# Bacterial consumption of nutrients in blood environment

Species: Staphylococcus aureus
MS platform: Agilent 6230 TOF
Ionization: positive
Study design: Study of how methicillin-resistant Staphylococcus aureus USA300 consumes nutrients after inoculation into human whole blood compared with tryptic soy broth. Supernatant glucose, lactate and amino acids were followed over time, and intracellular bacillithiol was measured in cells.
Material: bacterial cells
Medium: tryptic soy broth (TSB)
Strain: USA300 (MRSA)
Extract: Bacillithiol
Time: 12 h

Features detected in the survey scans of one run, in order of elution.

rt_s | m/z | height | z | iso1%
683 | 454.212 | 1.3e4 | - | -
683 | 136.130 | 6.3e3 | - | -
684 | 664.120 | 2.0e4 | 1 | 28
684 | 509.253 | 9.0e3 | - | -
684 | 695.318 | 8.4e3 | - | -
684 | 708.083 | 7.1e3 | - | -
684 | 245.165 | 7.1e3 | - | -
685 | 322.111 | 2.1e4 | - | -
685 | 196.100 | 1.3e4 | - | -
685 | 438.220 | 8.3e3 | - | -
685 | 722.327 | 6.5e3 | - | -
686 | 166.135 | 2.2e4 | - | -
686 | 61.053 | 1.4e4 | - | -
686 | 322.191 | 1.3e4 | - | -
686 | 544.161 | 7.9e3 | - | -
686 | 219.141 | 7.7e3 | - | -
686 | 867.394 | 7.0e3 | - | -
686 | 285.083 | 6.1e3 | - | -
686 | 403.208 | 5.5e3 | - | -
687 | 186.163 | 1.3e4 | - | -
687 | 397.228 | 9.3e3 | - | -
687 | 580.301 | 9.2e3 | - | -
687 | 243.140 | 6.2e3 | - | -
688 | 110.058 | 3.5e4 | - | -
688 | 402.213 | 6.1e3 | - | -
688 | 264.112 | 6.1e3 | - | -
689 | 288.198 | 1.9e4 | - | -
689 | 320.142 | 1.6e4 | - | -
689 | 408.318 | 6.1e3 | - | -
689 | 226.957 | 6.0e3 | - | -
690 | 205.121 | 3.1e4 | - | -
690 | 265.133 | 1.9e4 | - | -
690 | 125.105 | 1.5e4 | - | -
690 | 350.192 | 7.4e3 | - | -
690 | 281.181 | 5.7e3 | - | -
691 | 143.126 | 1.9e4 | - | -
691 | 681.334 | 1.4e4 | 1 | 39
691 | 158.967 | 1.4e4 | - | -
691 | 412.153 | 1.0e4 | - | -
691 | 193.100 | 9.7e3 | - | -
